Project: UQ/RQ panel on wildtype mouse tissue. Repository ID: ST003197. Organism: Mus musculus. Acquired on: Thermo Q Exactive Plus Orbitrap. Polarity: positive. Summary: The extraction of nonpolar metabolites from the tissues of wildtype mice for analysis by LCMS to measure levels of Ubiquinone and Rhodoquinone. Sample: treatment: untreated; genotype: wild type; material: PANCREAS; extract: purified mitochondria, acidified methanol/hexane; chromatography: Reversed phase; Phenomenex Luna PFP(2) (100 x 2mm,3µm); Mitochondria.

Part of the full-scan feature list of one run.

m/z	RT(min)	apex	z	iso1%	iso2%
856.585	3.93	8.5e4	1	43	-
788.617	3.94	2.2e7	1	49	13
762.602	3.94	1.1e7	1	46	12
760.585	3.94	4.8e6	1	44	-
758.570	3.94	4.0e6	1	46	-
734.570	3.94	2.8e6	1	46	12
746.606	3.94	8.3e5	1	47	-
814.638	3.94	7.7e5	1	45	-
791.617	3.94	5.8e5	-	-	-
816.650	3.94	5.6e5	1	48	-
748.616	3.94	3.5e5	1	36	10
720.591	3.94	3.3e5	1	46	-
774.608	3.94	2.7e5	1	49	-
792.562	3.94	2.6e5	-	-	-
768.564	3.94	2.4e5	1	46	-
766.562	3.94	1.9e5	1	51	-
802.642	3.94	1.5e5	-	-	-
866.672	3.94	1.5e5	1	50	-
796.588	3.94	1.4e5	-	-	-
788.921	3.94	1.3e5	1	55	-
952.772	3.94	1.2e5	-	-	-
928.767	3.94	1.2e5	-	-	-
732.554	3.94	1.1e5	-	-	-
813.669	3.94	1.0e5	-	-	-
788.858	3.94	1.0e5	1	52	-
842.662	3.94	1.0e5	-	-	-
742.570	3.94	9.7e4	1	46	-
794.584	3.94	8.7e4	1	40	-
773.621	3.94	8.6e4	-	-	-
884.748	3.95	1.0e5	1	59	93
818.602	3.96	1.0e5	-	-	-
836.542	3.97	4.9e6	1	52	-
839.630	3.97	3.0e5	-	-	-
906.612	3.97	8.5e4	-	-	-
793.578	3.99	1.1e5	-	-	-
858.727	3.99	8.4e4	-	-	-
900.741	4.00	1.7e6	1	55	18
926.757	4.00	5.0e5	1	63	-
874.728	4.00	3.6e5	1	56	16
744.560	4.00	2.0e5	1	51	-
772.618	4.00	1.7e5	-	-	-
770.577	4.00	1.4e5	-	-	-
730.576	4.00	1.2e5	-	-	-
752.559	4.01	1.4e5	-	-	-
813.506	4.04	1.6e5	-	-	-
738.505	4.05	3.4e5	1	45	18
812.520	4.05	2.6e5	-	-	-
678.480	4.07	1.2e5	1	51	-
688.516	4.07	9.8e4	-	-	-
702.543	4.07	9.0e4	-	-	-
634.454	4.08	1.3e5	-	-	-
746.503	4.08	9.2e4	1	59	-
628.196	4.09	1.1e6	1	57	44
600.471	4.11	8.2e4	-	-	-
644.499	4.12	1.0e5	-	-	-
648.388	4.13	4.4e5	1	44	-
716.551	4.13	1.1e5	1	51	-
614.482	4.13	8.6e4	-	-	-
676.418	4.14	1.5e5	-	-	-
906.544	4.14	8.4e4	-	-	-
628.499	4.17	1.8e5	-	-	-
672.524	4.17	1.6e5	1	50	-
735.552	4.17	1.2e5	-	-	-
686.538	4.17	1.1e5	1	44	-
700.552	4.17	9.3e4	-	-	-
648.482	4.17	9.0e4	-	-	-
610.622	4.17	8.8e4	1	43	-
631.363	4.18	1.6e5	1	43	-
934.567	4.18	1.5e5	1	62	-
708.491	4.18	1.5e5	1	48	-
722.508	4.18	1.3e5	-	-	-
642.510	4.18	1.3e5	-	-	-
856.516	4.18	1.2e5	1	61	-
676.412	4.18	1.0e5	-	-	-
635.485	4.18	9.2e4	2	53	-
620.437	4.19	1.5e5	-	-	-
780.590	4.19	9.9e4	2	52	-
612.505	4.19	8.3e4	-	-	-
660.423	4.24	6.1e5	-	-	-
632.396	4.25	1.9e6	1	43	-
702.215	4.25	1.7e6	1	67	54
615.369	4.25	1.4e6	1	44	10
607.391	4.25	4.7e5	1	44	-
706.523	4.25	1.2e5	2	74	-
603.966	4.25	1.2e5	1	21	-
677.506	4.25	1.1e5	-	-	-
764.565	4.25	1.1e5	2	73	-
762.452	4.27	1.1e5	1	53	-
603.457	4.28	1.7e5	1	49	-
822.604	4.29	8.0e4	-	-	-
962.632	4.30	1.9e5	1	70	23
661.509	4.31	2.7e5	2	76	-
691.029	4.31	2.3e5	1	22	-
632.485	4.31	2.2e5	2	75	-
680.478	4.31	1.6e5	-	-	-
710.479	4.31	8.6e4	-	-	-
688.524	4.31	8.2e4	1	55	-
682.456	4.32	3.9e5	-	-	-
619.410	4.33	3.5e5	-	-	-
647.421	4.33	2.7e5	-	-	-
616.373	4.33	1.1e5	-	-	-
690.527	4.34	3.1e5	1	51	-
656.511	4.34	9.8e4	1	66	-
695.444	4.35	6.6e5	-	-	-
712.468	4.35	6.2e5	-	-	-
748.568	4.35	3.1e5	2	81	-
719.548	4.35	3.1e5	2	82	-
740.497	4.35	2.8e5	-	-	-
629.499	4.35	1.1e5	1	55	-
696.474	4.36	2.3e6	1	45	-
724.506	4.36	1.1e6	1	50	-
641.367	4.36	2.6e5	1	33	13
716.546	4.36	1.0e5	-	-	-
766.511	4.36	1.0e5	1	58	-
679.450	4.37	4.7e6	1	47	-
776.233	4.37	1.1e6	1	75	62
701.430	4.37	4.4e5	-	-	-
777.590	4.37	2.7e5	2	85	-
612.611	4.37	2.5e5	1	40	-
806.609	4.37	2.2e5	2	83	-
835.632	4.38	1.5e5	2	88	-
836.646	4.38	8.3e4	-	-	-
864.651	4.39	1.1e5	2	82	-
805.559	4.43	1.1e5	-	-	-
710.452	4.44	2.2e5	1	59	-
647.423	4.45	2.6e6	1	46	-
623.385	4.45	2.2e5	1	43	-
700.540	4.45	1.3e5	1	51	40
704.411	4.45	1.0e5	-	-	-
649.405	4.46	1.5e6	1	43	11
694.460	4.46	3.9e5	1	47	15
722.497	4.46	1.5e5	1	57	-
671.384	4.46	1.4e5	-	-	-
666.428	4.47	1.8e5	-	-	-
850.253	4.50	6.6e5	1	83	73
639.384	4.50	2.7e5	1	38	-
624.587	4.50	1.4e5	1	53	-
652.579	4.50	9.0e4	-	-	-
794.687	4.50	8.3e4	1	53	-
638.576	4.50	8.0e4	-	-	-
665.461	4.50	8.0e4	-	-	-
888.639	4.52	4.8e5	1	52	20
738.492	4.52	2.2e5	-	-	-
685.393	4.52	2.2e5	1	36	-
846.657	4.52	1.4e5	1	57	41
730.559	4.52	1.4e5	-	-	-
798.653	4.52	1.2e5	1	73	77
807.675	4.52	1.1e5	-	-	-
608.529	4.53	7.0e5	1	42	-
712.469	4.53	2.6e5	1	54	-
816.630	4.53	2.3e5	1	52	-
740.500	4.53	2.3e5	-	-	-
806.658	4.53	2.2e5	-	-	-
614.488	4.53	1.4e5	1	31	-
766.528	4.53	1.0e5	-	-	-
717.425	4.53	1.0e5	-	-	-
856.654	4.53	9.6e4	-	-	-
893.573	4.53	8.2e4	-	-	-
788.619	4.54	2.7e6	1	52	15
634.542	4.54	2.4e6	1	44	-
617.515	4.54	2.0e6	-	-	-
658.530	4.54	1.8e6	1	50	26
762.602	4.54	1.3e6	1	45	-
679.529	4.54	1.2e6	-	-	-
674.576	4.54	8.3e5	-	-	-
684.557	4.54	7.2e5	1	53	108
639.495	4.54	7.1e5	-	-	-
830.636	4.54	5.9e5	1	55	-
760.584	4.54	5.5e5	1	51	-
900.747	4.54	4.0e5	1	62	-
691.511	4.54	3.5e5	-	-	-
832.659	4.54	3.1e5	1	48	-
657.530	4.54	3.1e5	-	-	-
744.564	4.54	2.9e5	1	54	-
734.567	4.54	2.7e5	-	-	-
835.585	4.54	2.6e5	-	-	-
667.528	4.54	2.5e5	-	-	-
810.689	4.54	2.5e5	1	61	-
619.523	4.54	2.1e5	-	-	-
784.580	4.54	2.0e5	-	-	-
689.506	4.54	2.0e5	-	-	-
814.644	4.54	1.6e5	1	74	-
836.568	4.54	1.6e5	-	-	-
926.768	4.54	1.3e5	1	68	-
615.583	4.54	1.3e5	-	-	-
792.691	4.54	1.3e5	-	-	-
676.583	4.54	1.3e5	-	-	-
668.519	4.54	1.2e5	-	-	-
959.792	4.54	1.1e5	1	67	-
828.688	4.54	9.9e4	-	-	-
706.513	4.54	9.7e4	-	-	-
749.513	4.54	9.2e4	-	-	-
787.603	4.54	9.0e4	-	-	-
817.470	4.54	8.1e4	1	42	-
839.643	4.54	8.0e4	-	-	-
758.574	4.55	4.9e5	1	57	-
937.813	4.55	3.1e5	1	65	-
603.535	4.55	2.2e5	-	-	-
705.524	4.55	2.1e5	-	-	-
812.512	4.55	1.8e5	-	-	-
